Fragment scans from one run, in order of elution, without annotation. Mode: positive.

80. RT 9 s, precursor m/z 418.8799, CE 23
pic 236.2695 / 92;
pic 176.0357 / 81;
pic 167.0140 / 87;
pic 83.0754 / 100

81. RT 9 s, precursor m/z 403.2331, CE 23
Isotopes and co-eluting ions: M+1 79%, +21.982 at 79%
pic 377.2624 / 76;
pic 344.8778 / 75;
pic 336.8676 / 100;
pic 269.3305 / 80;
pic 111.9436 / 74

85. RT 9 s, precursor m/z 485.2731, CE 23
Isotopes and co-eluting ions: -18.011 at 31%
pic 447.8502 / 100;
pic 328.1664 / 94;
pic 325.6645 / 94;
pic 138.8521 / 99

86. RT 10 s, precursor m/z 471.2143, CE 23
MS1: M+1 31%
pic 471.2159 / 100;
pic 317.4162 / 20;
pic 205.4966 / 24;
pic 85.9892 / 25;
pic 80.7630 / 19;
pic 72.3518 / 22;
pic 69.5002 / 23;
pic 61.0301 / 20

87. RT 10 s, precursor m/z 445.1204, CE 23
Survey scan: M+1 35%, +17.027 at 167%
pic 359.0279 / 100;
pic 202.0887 / 90;
pic 139.9172 / 51;
pic 103.8982 / 38;
pic 88.0414 / 42

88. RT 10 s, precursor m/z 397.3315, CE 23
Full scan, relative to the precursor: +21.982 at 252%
pic 397.3298 / 98;
pic 265.1858 / 81;
pic 185.6904 / 100;
pic 83.1533 / 67;
pic 64.6649 / 67;
pic 59.0913 / 66;
pic 50.2050 / 62

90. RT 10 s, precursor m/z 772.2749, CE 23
pic 190.2587 / 86;
pic 168.8356 / 95;
pic 145.4913 / 90;
pic 135.2923 / 89;
pic 102.4342 / 88;
pic 96.8881 / 92;
pic 93.3104 / 95;
pic 80.9481 / 100

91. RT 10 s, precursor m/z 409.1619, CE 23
pic 409.1609 / 100;
pic 318.7920 / 18;
pic 278.7935 / 17;
pic 201.9817 / 19;
pic 160.1653 / 19

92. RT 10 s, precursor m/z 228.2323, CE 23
pic 228.2319 / 100;
pic 168.3087 / 23;
pic 135.4590 / 20;
pic 121.6090 / 22;
pic 109.9347 / 20;
pic 104.3439 / 20;
pic 103.1539 / 21;
pic 94.5792 / 19;
pic 71.1186 / 23;
pic 61.2288 / 20

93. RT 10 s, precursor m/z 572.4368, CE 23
pic 543.6415 / 89;
pic 468.5729 / 87;
pic 409.0003 / 96;
pic 347.2871 / 100;
pic 198.8548 / 89;
pic 77.9032 / 82;
pic 63.9245 / 83

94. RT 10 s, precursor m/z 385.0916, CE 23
pic 385.0919 / 100;
pic 239.8132 / 12;
pic 214.7941 / 11;
pic 105.1419 / 11;
pic 99.9100 / 10;
pic 74.8858 / 11;
pic 66.0383 / 12

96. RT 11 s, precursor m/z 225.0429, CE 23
pic 225.0433 / 100;
pic 185.1581 / 24;
pic 175.0348 / 23

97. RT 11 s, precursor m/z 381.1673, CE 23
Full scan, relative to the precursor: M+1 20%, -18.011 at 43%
pic 327.1111 / 85;
pic 272.0376 / 91;
pic 160.0098 / 89;
pic 120.1268 / 91;
pic 96.9474 / 91;
pic 81.0828 / 100;
pic 58.0389 / 88

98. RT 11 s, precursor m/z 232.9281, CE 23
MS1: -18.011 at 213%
pic 51.0397 / 100

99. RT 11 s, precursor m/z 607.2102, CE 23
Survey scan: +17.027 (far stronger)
pic 516.6819 / 93;
pic 341.7311 / 98;
pic 220.8098 / 83;
pic 160.9152 / 91;
pic 123.9731 / 100

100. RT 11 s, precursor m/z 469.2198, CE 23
pic 469.2200 / 100;
pic 178.4814 / 33;
pic 85.0074 / 39;
pic 80.4637 / 38

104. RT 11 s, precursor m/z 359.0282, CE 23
pic 179.1039 / 100;
pic 151.3138 / 96;
pic 109.8995 / 84;
pic 80.7403 / 95;
pic 74.7898 / 92;
pic 67.1306 / 92;
pic 51.2537 / 90

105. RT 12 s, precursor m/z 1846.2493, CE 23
pic 662.2994 / 100;
pic 659.1157 / 84;
pic 655.4204 / 92;
pic 624.7148 / 92;
pic 546.0531 / 73;
pic 414.6849 / 75;
pic 408.6418 / 73;
pic 236.5320 / 99;
pic 234.9138 / 80

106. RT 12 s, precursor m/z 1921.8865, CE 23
pic 1692.6925 / 77;
pic 1593.0328 / 76;
pic 1235.8065 / 88;
pic 1202.7318 / 78;
pic 914.0200 / 71;
pic 541.9789 / 71;
pic 509.7861 / 69;
pic 502.3618 / 66;
pic 202.0886 / 100;
pic 197.0437 / 73

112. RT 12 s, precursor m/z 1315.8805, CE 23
pic 530.6942 / 100;
pic 338.1898 / 84;
pic 255.7516 / 78;
pic 143.5245 / 84

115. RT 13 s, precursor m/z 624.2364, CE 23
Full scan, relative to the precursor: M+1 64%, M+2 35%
pic 323.3752 / 61;
pic 295.1034 / 100;
pic 118.8941 / 63;
pic 67.0558 / 59

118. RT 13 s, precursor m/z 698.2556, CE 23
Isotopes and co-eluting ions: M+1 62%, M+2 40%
pic 541.2191 / 51;
pic 469.8543 / 44;
pic 369.1220 / 65;
pic 295.1033 / 79;
pic 285.1375 / 44;
pic 248.9132 / 47;
pic 239.0945 / 92;
pic 221.0841 / 100;
pic 74.0049 / 44

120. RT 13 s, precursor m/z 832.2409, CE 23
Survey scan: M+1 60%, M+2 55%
pic 796.8906 / 11;
pic 429.0888 / 13;
pic 415.0388 / 14;
pic 355.0697 / 100;
pic 299.9912 / 11;
pic 299.0616 / 63;
pic 281.0524 / 14;
pic 239.0950 / 18;
pic 221.0845 / 14;
pic 149.0453 / 11

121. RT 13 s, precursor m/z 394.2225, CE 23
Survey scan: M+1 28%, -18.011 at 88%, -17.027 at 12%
pic 384.0383 / 83;
pic 345.2523 / 89;
pic 201.0395 / 90;
pic 132.9216 / 81;
pic 115.9417 / 100;
pic 94.9312 / 86

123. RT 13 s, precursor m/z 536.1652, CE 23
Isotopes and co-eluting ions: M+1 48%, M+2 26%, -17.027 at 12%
pic 503.1076 / 43;
pic 501.3307 / 25;
pic 415.0381 / 31;
pic 302.8466 / 23;
pic 299.0618 / 100;
pic 281.0520 / 40;
pic 221.9829 / 25;
pic 210.9807 / 24;
pic 127.9596 / 31;
pic 121.8385 / 26

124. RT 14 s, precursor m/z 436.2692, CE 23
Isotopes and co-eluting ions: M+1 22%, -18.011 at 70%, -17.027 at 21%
pic 344.7217 / 99;
pic 265.0258 / 88;
pic 241.8283 / 93;
pic 182.9903 / 91;
pic 123.8407 / 87;
pic 91.0203 / 100

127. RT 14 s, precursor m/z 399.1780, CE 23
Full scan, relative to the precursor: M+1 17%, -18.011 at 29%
pic 399.1778 / 100;
pic 206.0099 / 3;
pic 152.1352 / 2;
pic 117.1038 / 2

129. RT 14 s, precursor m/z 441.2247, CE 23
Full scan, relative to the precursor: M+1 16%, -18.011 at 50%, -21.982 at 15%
pic 441.2250 / 100;
pic 322.1222 / 5;
pic 205.1837 / 5;
pic 95.0432 / 5;
pic 60.9686 / 4;
pic 50.9898 / 5

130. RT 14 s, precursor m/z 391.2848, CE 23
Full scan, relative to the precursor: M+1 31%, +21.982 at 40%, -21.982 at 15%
pic 339.8847 / 94;
pic 334.0454 / 100;
pic 249.9370 / 88;
pic 134.9615 / 99;
pic 119.1116 / 96

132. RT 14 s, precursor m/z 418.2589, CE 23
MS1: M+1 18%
pic 305.7947 / 89;
pic 300.1809 / 90;
pic 291.6804 / 99;
pic 251.2379 / 85;
pic 221.0338 / 100;
pic 195.1839 / 89;
pic 133.1685 / 90;
pic 125.9136 / 90;
pic 95.0053 / 81;
pic 64.9672 / 96

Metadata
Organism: Homo sapiens
MS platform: Thermo Orbitrap Exploris 240
Material: cultured fibroblast cells
Strain: HFF-hTERT fibroblasts
Treatment: mock infection
Time: 72 hours post infection
Run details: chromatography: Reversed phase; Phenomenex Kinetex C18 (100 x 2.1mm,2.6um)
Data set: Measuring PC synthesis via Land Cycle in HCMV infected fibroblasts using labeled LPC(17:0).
